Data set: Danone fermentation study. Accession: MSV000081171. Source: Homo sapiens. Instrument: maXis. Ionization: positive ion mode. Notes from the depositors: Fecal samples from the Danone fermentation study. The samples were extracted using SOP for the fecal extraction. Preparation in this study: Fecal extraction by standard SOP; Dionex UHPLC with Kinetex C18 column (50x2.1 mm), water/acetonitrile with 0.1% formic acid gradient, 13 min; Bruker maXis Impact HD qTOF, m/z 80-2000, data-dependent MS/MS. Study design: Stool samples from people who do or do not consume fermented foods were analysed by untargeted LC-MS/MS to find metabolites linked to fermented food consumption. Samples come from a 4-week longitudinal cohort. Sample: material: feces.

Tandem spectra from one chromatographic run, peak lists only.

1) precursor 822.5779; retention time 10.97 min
strong (>30%): 822.570
medium (5-30%): 101.070 186.123 269.147 286.856 389.261 460.992 583.905 612.417 725.446 725.503 725.838 819.879 820.234 820.574 820.651 820.909 821.074

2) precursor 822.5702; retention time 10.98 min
strong (>30%): 820.918 822.566
medium (5-30%): 226.948 438.291 479.997 496.331 496.835 505.344 563.378 679.462 734.180 786.544 819.558 819.656 820.457 820.568
weak (<5%): 389.259 787.569

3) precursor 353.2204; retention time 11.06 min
strong (>30%): 230.140
medium (5-30%): 124.084 148.085 189.115 231.144 353.218
weak (<5%): 125.076 170.969 185.080 213.106 241.115 279.136 279.206 280.351 290.888 318.822 321.729 329.865

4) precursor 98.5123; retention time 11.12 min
strong (>30%): 87.005 96.011
medium (5-30%): 88.004 95.016 97.010
weak (<5%): 74.936 80.973 82.997 88.932 90.944 95.989

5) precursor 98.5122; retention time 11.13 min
strong (>30%): 87.005 96.009
medium (5-30%): 77.998 88.004 90.945 97.009
weak (<5%): 80.977 81.939 86.945 88.025 95.892

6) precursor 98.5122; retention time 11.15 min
strong (>30%): 87.005 96.010
medium (5-30%): 86.005 88.005 90.009 90.948 97.010
weak (<5%): 77.996 87.045 87.948 89.004 89.965 96.080

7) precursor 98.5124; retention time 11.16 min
strong (>30%): 87.005 96.009
medium (5-30%): 78.002 80.974 97.008
weak (<5%): 74.953 88.003 95.012

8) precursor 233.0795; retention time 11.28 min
strong (>30%): 211.941 233.076
medium (5-30%): 105.031 111.928 155.978 159.059 161.941 170.913 193.931 196.929 197.009 200.942 206.930 209.069 210.930 212.985 226.902 229.945

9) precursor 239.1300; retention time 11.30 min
strong (>30%): 105.035 163.075 188.925 211.942
medium (5-30%): 106.037 117.093 154.944 164.081 170.914 171.919 178.954 180.908 209.945 210.928 215.898 215.937 216.920 233.954

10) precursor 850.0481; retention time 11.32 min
strong (>30%): 808.003
medium (5-30%): 125.098 157.085 391.949 471.959 527.108 543.969 655.367 655.769 665.205 675.969 677.011 688.682 712.674 724.878 778.596 809.013 810.016

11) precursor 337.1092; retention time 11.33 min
strong (>30%): 330.846
medium (5-30%): 98.984 206.836 212.985 232.871 242.871 250.879 255.068 268.885 278.922 282.947 294.830 296.862 300.875 314.841 314.876 320.848 330.684

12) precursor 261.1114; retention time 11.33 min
strong (>30%): 261.109
medium (5-30%): 81.071 130.979 143.105 151.977 172.933 175.922 185.155 189.119 190.972 198.020 199.065 213.978 227.767 237.941 240.004 243.029 256.878

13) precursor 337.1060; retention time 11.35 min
strong (>30%): 337.105
medium (5-30%): 98.984 312.841 330.849
weak (<5%): 76.959 121.969 125.096 233.845 238.970 242.864 253.020 255.992 268.889 295.129 298.868 311.051 314.868 332.855

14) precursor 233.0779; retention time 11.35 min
strong (>30%): 105.033 211.940 233.080
medium (5-30%): 128.957 136.934 143.959 146.974 162.978 167.858 168.922 169.919 170.916 171.922 185.937 193.026 193.931 209.938 210.937

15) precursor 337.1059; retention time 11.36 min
strong (>30%): 337.106
medium (5-30%): 330.848
weak (<5%): 98.984 105.034 150.986 214.861 250.879 268.891 289.873 291.871 295.043 295.892 298.798 311.058 312.837 314.138 314.870 332.865

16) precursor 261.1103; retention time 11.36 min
strong (>30%): 261.109
medium (5-30%): 91.038 116.990 125.082 125.103 139.080 143.106 144.109 162.041 180.990 196.026 207.035 216.986 232.100 240.957 244.046 249.040 256.944

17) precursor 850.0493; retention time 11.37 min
strong (>30%): 808.001 850.052
medium (5-30%): 79.022 105.033 175.987 225.920 243.942 317.941 324.920 431.943 453.953 501.704 640.698 675.865 675.986 685.825 809.007 809.464

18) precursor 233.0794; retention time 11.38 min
strong (>30%): 233.079
medium (5-30%): 105.034 170.920 186.925 193.926 206.928 209.268 210.937 211.943 212.989
weak (<5%): 89.938 91.057 111.118 209.943 212.802 214.911 217.963 222.125

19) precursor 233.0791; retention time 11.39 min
strong (>30%): 233.079
medium (5-30%): 105.035 211.944 229.951
weak (<5%): 124.039 133.987 161.010 162.968 167.964 170.913 188.936 195.011 201.927 208.893 209.069 210.932 218.075 229.913

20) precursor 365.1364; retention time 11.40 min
strong (>30%): 365.133
medium (5-30%): 149.023 179.007 208.871 260.842 267.877 277.832 278.873 283.027 284.034 301.855 322.865 328.874 339.823 339.846 340.388 342.167 361.353

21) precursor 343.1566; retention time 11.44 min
strong (>30%): 105.033 163.076 164.079
medium (5-30%): 106.039 149.059 301.374 318.892
weak (<5%): 143.106 150.064 163.036 165.075 188.926 245.004 261.106 289.788 310.875 316.858 326.877

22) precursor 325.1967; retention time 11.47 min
strong (>30%): 325.201
medium (5-30%): 119.049 136.935 160.910 215.024 217.935 219.020 220.935 264.865 267.883 272.844 282.083 286.309 301.031 302.849 314.869 315.904 318.865

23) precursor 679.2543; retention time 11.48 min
strong (>30%): 337.106 365.140 366.142
medium (5-30%): 215.999 227.202 279.242 337.077 338.111 384.769 410.805 450.916 470.038 477.968 483.486 530.662 599.654 624.814 633.673

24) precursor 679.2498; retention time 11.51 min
strong (>30%): 337.101 365.135 366.137
medium (5-30%): 105.029 162.084 261.107 330.849 337.040 338.120 434.465 468.033 496.945 547.664 558.309 589.861 634.674 642.949 645.443

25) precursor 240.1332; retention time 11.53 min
strong (>30%): 105.034 163.075
medium (5-30%): 117.091 118.094 134.969 152.905 160.941 164.082 178.952 188.927 192.916 193.932 196.912 203.918 204.052 211.936 215.273 233.915

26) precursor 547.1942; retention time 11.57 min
strong (>30%): 337.106 338.108 526.995
medium (5-30%): 105.034 107.081 233.075 234.084 263.904 293.974 373.355 386.442 415.511 502.075 510.491 524.222 524.640 525.978 526.493

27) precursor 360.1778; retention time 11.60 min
strong (>30%): 163.075
medium (5-30%): 105.031 164.081
weak (<5%): 98.982 107.079 151.066 165.081 172.956 199.118 252.918 262.893 262.969 267.892 283.047 286.910 295.871 314.849 347.856

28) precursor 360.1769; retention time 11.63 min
strong (>30%): 163.076
medium (5-30%): 105.033 164.079 252.921
weak (<5%): 98.937 139.990 165.081 228.169 238.872 239.003 262.892 267.890 280.891 285.900 296.846 313.040 332.876 354.852

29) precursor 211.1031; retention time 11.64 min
strong (>30%): 105.034 149.061
medium (5-30%): 150.062 170.913
weak (<5%): 95.048 106.040 123.045 136.932 141.975 150.987 151.112 158.908 172.979 176.959 176.978 179.908 188.926 204.968

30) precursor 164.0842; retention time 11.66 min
strong (>30%): 105.033
medium (5-30%): 105.941 106.039 116.055 116.964 117.036 132.956 139.977

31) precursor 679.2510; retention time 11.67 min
strong (>30%): 337.103 365.134 366.140
medium (5-30%): 163.089 164.082 316.814 338.097 347.018 358.838 365.057 367.143 417.309 473.044 507.748 543.864 558.788 562.060 598.201

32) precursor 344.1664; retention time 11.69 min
strong (>30%): 163.075
medium (5-30%): 105.034 149.061 164.080
weak (<5%): 95.047 109.099 136.922 141.088 162.905 174.883 202.017 212.988 220.924 234.876 251.849 307.864 312.232 327.080

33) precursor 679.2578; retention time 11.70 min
strong (>30%): 365.136
medium (5-30%): 105.036 163.079 337.101 338.100 366.142 409.796 489.659 495.029 556.359 658.686
weak (<5%): 149.055 232.921 337.011 365.019 467.042 514.702 552.901

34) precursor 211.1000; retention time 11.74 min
strong (>30%): 105.034 149.059
medium (5-30%): 150.062
weak (<5%): 84.961 85.101 95.049 106.036 124.052 143.994 153.098 154.966 163.042 167.064 175.147 186.940 188.928 193.921 205.926

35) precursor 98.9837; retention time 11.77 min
strong (>30%): 98.984
medium (5-30%): 87.004 96.004
weak (<5%): 80.962 87.021

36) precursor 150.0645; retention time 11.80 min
strong (>30%): 105.033 150.062
medium (5-30%): 77.039 81.071 104.011 106.037 122.020 132.008
weak (<5%): 131.930

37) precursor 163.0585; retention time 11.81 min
strong (>30%): 105.033
medium (5-30%): 95.049 116.974 117.057 121.983 137.053 139.984 143.960 149.055 150.057 152.989 153.032

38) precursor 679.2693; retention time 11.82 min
strong (>30%): 337.107 365.134
medium (5-30%): 281.037 336.966 366.142 490.874
weak (<5%): 149.058 163.087 248.171 269.123 337.066 341.250 350.785 364.854 410.842 551.698 612.979 635.910

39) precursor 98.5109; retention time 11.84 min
strong (>30%): 87.007 88.005 96.012 97.008

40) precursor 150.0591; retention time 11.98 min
strong (>30%): 105.034 150.062
medium (5-30%): 88.013 95.048 105.071 106.043 122.020 131.976
weak (<5%): 135.016

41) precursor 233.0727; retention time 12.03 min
strong (>30%): 105.033 133.964 145.077 158.925 180.003 208.981 209.943 210.918 211.941 224.026
medium (5-30%): 95.043 105.109 133.100 147.045 188.985 193.929 215.078 216.024

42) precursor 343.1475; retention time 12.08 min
strong (>30%): 105.034 163.075
medium (5-30%): 77.036 106.038 164.080
weak (<5%): 91.051 165.056 215.062 239.945 250.151 282.092 286.347 296.876 301.883 319.035 323.864 330.083 337.156

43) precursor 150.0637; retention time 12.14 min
strong (>30%): 105.034 150.063
medium (5-30%): 77.039 89.065
weak (<5%): 88.016 95.050 106.039 107.034 122.003 131.928 132.004 139.979

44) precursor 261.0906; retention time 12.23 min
strong (>30%): 118.923 130.929 147.075 158.974 165.979 189.082 190.964 207.146 208.974 209.137 213.977 215.064 225.143 239.953 258.091

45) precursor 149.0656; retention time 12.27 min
strong (>30%): 105.034
medium (5-30%): 95.047 107.017 121.040 122.019 124.975 132.002 140.953

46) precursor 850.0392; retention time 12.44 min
strong (>30%): 808.005
medium (5-30%): 95.048 245.939 272.974 368.016 463.951 469.750 469.952 478.692 508.901 614.351 621.761 672.628 675.985 793.765 807.929 809.004 809.271

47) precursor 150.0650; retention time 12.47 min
strong (>30%): 105.033 106.035 150.062
medium (5-30%): 80.991 90.905 110.938 122.019 127.960 131.987
weak (<5%): 89.940

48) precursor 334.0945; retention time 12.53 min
strong (>30%): 149.060
medium (5-30%): 105.033 150.064
weak (<5%): 132.099 151.092 178.997 186.029 209.157 241.084 259.046 265.888 268.875 281.895 300.815 312.872 313.204 330.850 334.091

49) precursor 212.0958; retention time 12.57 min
strong (>30%): 149.060
medium (5-30%): 105.033 150.061
weak (<5%): 84.960 97.067 106.038 107.034 125.980 133.974 147.942 151.113 162.007 170.913 173.965 180.823 181.865 193.058 198.950

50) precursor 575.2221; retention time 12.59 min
strong (>30%): 261.108 337.104 365.139
medium (5-30%): 105.033 125.098 173.010 283.029 337.061 338.110 366.133 401.194 484.693 529.080
weak (<5%): 350.315 365.928 498.097 517.406 535.341

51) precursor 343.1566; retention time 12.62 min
strong (>30%): 163.076
medium (5-30%): 105.034 164.080
weak (<5%): 98.948 106.037 132.068 160.975 166.986 212.985 229.080 246.895 257.010 268.058 275.996 283.026 286.790 327.161 331.864

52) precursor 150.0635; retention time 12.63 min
strong (>30%): 105.034 150.061
medium (5-30%): 107.038 109.977 122.021 132.007
weak (<5%): 77.038

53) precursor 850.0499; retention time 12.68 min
strong (>30%): 808.001
medium (5-30%): 233.082 319.935 339.009 388.932 449.917 470.816 552.966 633.640 675.988 690.825 713.696 716.798 729.774 751.772 775.167 809.023 850.041

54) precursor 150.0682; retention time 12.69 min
strong (>30%): 105.033
medium (5-30%): 115.041 126.970 132.003 146.029

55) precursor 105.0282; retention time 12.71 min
strong (>30%): 77.037 81.035 95.049

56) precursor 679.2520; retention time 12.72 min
strong (>30%): 337.104 365.135
medium (5-30%): 338.111 364.804 365.087 366.137 388.836 397.036 504.093 571.018
weak (<5%): 149.060 318.966 335.179 389.903 451.031 458.023 507.474 512.486

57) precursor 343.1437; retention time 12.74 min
strong (>30%): 163.076
medium (5-30%): 105.034 164.080
weak (<5%): 164.062 165.083 232.040 250.076 252.002 265.007 269.003 278.859 281.862 283.027 285.064 300.995 301.845 318.862 323.224

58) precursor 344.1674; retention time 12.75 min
strong (>30%): 105.034 163.076
medium (5-30%): 149.067 164.080 280.896
weak (<5%): 106.039 167.060 203.098 215.929 240.991 267.064 268.890 271.023 281.085 281.250 286.928 299.891 322.857

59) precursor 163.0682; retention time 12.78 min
strong (>30%): 105.034
medium (5-30%): 80.945 98.956 116.977 119.065 120.983 123.042 129.065 137.988 139.980

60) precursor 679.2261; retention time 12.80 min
strong (>30%): 337.106 365.133
medium (5-30%): 106.037 142.962 338.108 366.140 589.428
weak (<5%): 84.082 244.105 420.974 421.083 427.103 445.233 525.125 532.346 548.721 600.905 625.863

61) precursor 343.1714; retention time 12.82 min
strong (>30%): 105.034 163.075
medium (5-30%): 106.037 164.080
weak (<5%): 77.039 100.994 145.979 149.063 154.939 234.904 244.863 252.908 254.932 267.014 273.107 275.838 283.025 300.926

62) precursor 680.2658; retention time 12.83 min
strong (>30%): 337.104 365.137 366.136
medium (5-30%): 283.025 338.105 354.947 583.014
weak (<5%): 208.859 316.877 337.061 344.908 371.063 428.767 459.524 460.756 467.002 531.455 540.521

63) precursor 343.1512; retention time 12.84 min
strong (>30%): 105.034 163.076
medium (5-30%): 149.058 164.078 183.987
weak (<5%): 132.956 149.036 150.984 196.059 257.106 267.049 267.150 272.876 283.027 285.031 313.198 318.868 334.814

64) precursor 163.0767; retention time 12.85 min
strong (>30%): 105.033 163.075
medium (5-30%): 94.067

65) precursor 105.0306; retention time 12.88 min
strong (>30%): 105.034
medium (5-30%): 77.036 90.019 95.050

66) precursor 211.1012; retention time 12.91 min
strong (>30%): 105.033 149.060
medium (5-30%): 86.096 106.017 106.037 147.942 167.068 170.896 193.926
weak (<5%): 84.959 107.070 168.961 176.977 194.987 204.946

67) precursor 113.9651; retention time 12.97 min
strong (>30%): 90.948 113.964
medium (5-30%): 99.008 108.958 109.960

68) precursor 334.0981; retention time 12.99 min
strong (>30%): 149.059
medium (5-30%): 150.063
weak (<5%): 89.059 105.033 106.037 135.119 160.990 194.880 267.086 273.111 283.095 292.009 300.871 301.035 312.849 316.021 321.008 327.850

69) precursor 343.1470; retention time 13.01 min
strong (>30%): 105.035 163.076
medium (5-30%): 164.082 283.024
weak (<5%): 79.054 98.984 106.036 137.092 149.037 223.080 287.698 313.200 320.892 320.929 325.307 331.217 331.383 341.265
